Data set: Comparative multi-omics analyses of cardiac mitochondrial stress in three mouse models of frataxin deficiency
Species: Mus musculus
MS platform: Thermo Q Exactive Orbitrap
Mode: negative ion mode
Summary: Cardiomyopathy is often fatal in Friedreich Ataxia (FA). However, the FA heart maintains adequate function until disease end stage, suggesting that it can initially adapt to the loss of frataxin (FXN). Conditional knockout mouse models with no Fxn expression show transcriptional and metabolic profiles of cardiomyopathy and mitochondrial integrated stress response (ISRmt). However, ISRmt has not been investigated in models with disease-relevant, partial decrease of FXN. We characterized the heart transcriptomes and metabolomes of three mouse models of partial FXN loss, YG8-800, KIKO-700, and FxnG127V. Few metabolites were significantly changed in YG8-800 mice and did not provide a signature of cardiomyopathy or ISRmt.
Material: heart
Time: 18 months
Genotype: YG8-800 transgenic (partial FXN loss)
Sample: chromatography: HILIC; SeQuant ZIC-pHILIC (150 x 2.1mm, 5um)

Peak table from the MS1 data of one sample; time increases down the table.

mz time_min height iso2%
959.182 9.75 2.3e4 -
152.044 9.77 1.2e5 -
937.201 9.77 6.7e4 -
246.080 9.77 5.2e4 -
163.061 9.77 4.4e4 -
305.095 9.77 4.3e4 -
249.061 9.77 3.4e4 -
232.094 9.77 3.0e4 -
87.131 9.77 2.4e4 -
274.177 9.79 1.6e5 -
341.150 9.79 1.4e5 -
365.116 9.79 9.7e4 -
132.030 9.79 9.6e4 -
190.018 9.79 9.3e4 -
454.240 9.79 4.1e4 -
406.902 9.79 3.5e4 -
245.114 9.79 3.5e4 -
494.201 9.79 3.4e4 -
312.130 9.79 3.1e4 -
250.021 9.79 2.7e4 -
308.099 9.79 2.6e4 -
124.971 9.79 2.3e4 -
259.130 9.79 2.2e4 -
240.055 9.79 2.2e4 -
436.165 9.81 2.5e5 -
391.571 9.81 1.8e5 -
141.980 9.81 1.7e5 -
215.039 9.81 1.2e5 -
299.087 9.81 1.1e5 -
203.104 9.81 9.1e4 -
211.084 9.81 8.5e4 -
285.082 9.81 7.6e4 -
392.166 9.81 7.4e4 -
254.034 9.81 6.4e4 -
341.072 9.81 6.1e4 -
589.216 9.81 5.2e4 -
343.122 9.81 4.8e4 -
304.027 9.81 4.1e4 -
540.216 9.81 3.1e4 -
152.002 9.81 2.9e4 -
452.139 9.81 2.8e4 -
414.183 9.81 2.4e4 -
211.039 9.83 2.5e5 -
419.178 9.83 2.0e5 -
567.236 9.83 2.9e4 -
450.160 9.83 2.7e4 -
294.993 9.85 2.7e5 -
348.087 9.85 2.1e5 -
124.004 9.85 1.6e5 -
379.069 9.85 4.9e4 -
121.039 9.85 4.7e4 -
89.027 9.85 4.2e4 -
144.038 9.85 2.6e4 -
240.112 9.85 2.3e4 -
293.068 9.87 1.5e5 -
118.918 9.87 6.5e4 -
807.391 9.87 4.2e4 -
216.051 9.87 3.7e4 -
185.045 9.87 3.2e4 -
441.983 9.87 2.8e4 -
117.039 9.87 2.6e4 -
203.056 9.87 2.1e4 -
242.080 9.89 3.0e5 -
310.115 9.89 1.2e5 -
676.322 9.89 1.0e5 -
239.140 9.89 7.7e4 -
414.170 9.89 6.8e4 -
245.043 9.89 4.0e4 -
125.097 9.89 3.7e4 -
304.981 9.89 3.1e4 -
124.999 9.91 1.2e5 -
247.118 9.91 7.4e4 -
649.303 9.91 6.0e4 -
157.014 9.91 2.8e4 -
169.050 9.91 2.3e4 -
169.025 9.91 2.3e4 -
130.023 9.93 2.6e5 -
302.055 9.93 2.2e5 -
130.100 9.93 1.1e5 -
292.072 9.93 9.1e4 -
690.316 9.93 7.3e4 -
281.092 9.93 5.2e4 -
229.987 9.93 2.4e4 -
162.031 9.93 2.3e4 -
291.027 9.93 2.3e4 -
135.050 9.93 2.3e4 -
130.066 9.95 2.8e5 101
130.069 9.95 1.5e5 -
130.074 9.95 6.3e4 -
273.120 9.95 5.0e4 -
518.234 9.95 2.4e4 -
523.270 9.97 2.5e5 -
228.064 9.97 1.5e5 -
189.088 9.97 1.4e5 -
916.478 9.97 1.4e5 -
297.108 9.97 1.3e5 -
238.050 9.97 6.3e4 -
97.028 9.97 5.5e4 -
177.032 9.97 2.3e4 -
168.036 9.99 1.5e5 -
282.033 9.99 1.2e5 -
262.128 9.99 1.0e5 -
162.041 9.99 1.0e5 -
226.050 9.99 6.1e4 -
180.041 9.99 5.0e4 -
247.093 9.99 4.9e4 -
149.010 9.99 3.8e4 -
299.105 9.99 3.7e4 -
220.082 9.99 3.5e4 -
217.036 9.99 3.2e4 -
103.004 10.01 2.3e5 -
190.072 10.01 2.1e5 -
159.066 10.01 1.1e5 -
209.066 10.01 5.4e4 -
272.074 10.01 5.1e4 -
142.014 10.01 4.8e4 -
172.025 10.01 4.6e4 -
311.110 10.01 4.3e4 -
201.113 10.01 3.0e4 -
125.900 10.01 2.7e4 -
163.015 10.01 2.5e4 -
144.992 10.01 2.5e4 -
130.053 10.03 2.6e5 -
89.037 10.03 1.2e5 -
245.114 10.03 6.0e4 -
88.049 10.03 3.8e4 -
149.024 10.03 3.8e4 -
152.046 10.03 2.4e4 -
168.066 10.03 2.4e4 -
88.043 10.05 2.0e5 -
586.095 10.05 9.5e4 -
88.045 10.05 6.2e4 -
118.046 10.05 6.2e4 -
559.247 10.05 4.1e4 -
113.049 10.05 3.5e4 -
691.318 10.05 2.8e4 -
182.046 10.05 2.7e4 -
281.248 10.05 2.3e4 -
366.109 10.07 1.7e5 -
306.100 10.07 1.5e5 -
154.055 10.07 1.1e5 -
169.008 10.07 7.9e4 -
249.120 10.07 7.3e4 -
189.040 10.07 5.2e4 -
305.103 10.07 4.6e4 -
227.092 10.07 4.0e4 -
938.461 10.07 3.0e4 -
87.045 10.07 3.0e4 -
92.034 10.07 2.4e4 -
74.025 10.09 1.7e5 -
72.009 10.09 1.3e5 -
359.151 10.09 1.3e5 -
310.078 10.09 1.3e5 -
361.007 10.09 1.0e5 -
545.253 10.09 9.0e4 -
292.067 10.09 8.3e4 -
110.036 10.09 7.0e4 -
119.048 10.09 6.2e4 -
323.079 10.09 4.5e4 -
341.072 10.09 4.4e4 -
214.039 10.09 4.0e4 -
136.051 10.09 3.7e4 -
360.011 10.09 3.6e4 -
284.110 10.09 3.3e4 -
378.104 10.09 3.3e4 -
212.979 10.09 2.8e4 -
238.128 10.09 2.4e4 -
155.059 10.11 2.4e5 -
436.165 10.11 1.8e5 -
142.998 10.11 1.2e5 -
381.132 10.11 8.0e4 -
202.083 10.11 5.8e4 -
328.078 10.11 5.3e4 -
309.094 10.11 4.7e4 -
253.987 10.11 4.2e4 -
264.058 10.11 4.0e4 -
490.220 10.11 3.6e4 -
346.089 10.11 3.6e4 -
416.201 10.11 3.2e4 -
232.094 10.11 2.3e4 -
309.131 10.13 3.0e5 -
271.102 10.13 1.9e5 -
190.018 10.13 7.7e4 -
98.007 10.13 5.5e4 -
379.069 10.13 5.3e4 -
189.077 10.13 3.6e4 -
170.082 10.13 3.6e4 -
285.132 10.13 3.5e4 -
176.020 10.13 3.3e4 -
180.030 10.13 3.1e4 -
88.988 10.13 2.8e4 -
109.008 10.13 2.6e4 -
149.061 10.13 2.6e4 -
125.047 10.13 2.1e4 -
331.113 10.15 1.6e5 -
170.043 10.15 9.5e4 -
212.021 10.15 9.4e4 -
200.054 10.15 6.3e4 -
239.040 10.15 6.3e4 -
295.102 10.15 5.9e4 -
